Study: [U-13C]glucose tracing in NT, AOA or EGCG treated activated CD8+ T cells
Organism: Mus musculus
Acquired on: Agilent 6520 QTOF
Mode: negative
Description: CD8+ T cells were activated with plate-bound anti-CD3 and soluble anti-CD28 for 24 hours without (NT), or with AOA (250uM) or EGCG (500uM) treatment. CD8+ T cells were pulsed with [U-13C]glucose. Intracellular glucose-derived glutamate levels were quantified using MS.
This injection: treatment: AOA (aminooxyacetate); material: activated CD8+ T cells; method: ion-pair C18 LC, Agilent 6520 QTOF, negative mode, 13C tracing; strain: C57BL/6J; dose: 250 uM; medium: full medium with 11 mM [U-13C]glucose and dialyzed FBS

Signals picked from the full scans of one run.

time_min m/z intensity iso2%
7.82 347.216 8.5e3 -
7.82 383.192 7.2e3 -
7.82 557.303 4.8e3 36
7.82 209.080 6.6e3 -
7.82 401.089 5.1e3 -
7.89 392.108 7.3e3 7
7.90 154.062 3.9e4 -
7.91 145.098 9.3e3 -
8.09 336.069 1.3e4 6
8.09 333.059 6.1e3 -
8.12 611.145 2.1e5 49
8.13 615.156 3.5e4 26
8.13 633.126 2.1e4 50
8.13 636.135 5.2e3 -
8.17 425.081 5.9e4 27
8.17 447.062 7.3e3 31
8.17 482.102 6.0e3 31
8.24 436.081 8.0e3 11
8.31 450.069 1.4e4 26
8.32 445.053 1.2e4 -
8.46 550.087 2.0e4 -
8.46 545.070 4.8e3 -
8.49 248.963 8.6e3 -
8.51 192.928 8.0e3 41
8.51 148.927 4.7e3 -
8.52 340.858 7.6e3 -
8.52 342.855 4.9e3 45
8.52 146.934 1.2e4 -
8.53 190.928 1.1e4 -
8.54 304.909 8.3e3 93
8.57 273.960 1.0e4 -
8.57 386.939 7.0e3 -
8.57 340.946 5.1e3 -
8.58 158.978 4.8e4 -
8.58 272.959 3.0e4 -
8.58 274.957 9.9e3 -
8.58 114.989 8.2e3 -
8.59 160.976 7.7e3 -
8.60 955.972 7.9e3 -
8.61 226.967 4.9e3 -
8.75 190.928 9.9e3 -
8.78 146.938 8.2e3 -
8.88 189.931 5.6e3 -
8.94 320.886 4.7e3 -
8.94 434.871 4.8e3 -
8.95 174.956 4.7e4 -
8.95 304.913 1.7e4 -
9.12 248.961 1.2e4 -
10.47 154.974 4.8e3 -
10.48 230.955 5.6e3 -
10.49 180.973 1.6e4 3
10.49 206.972 9.5e3 -
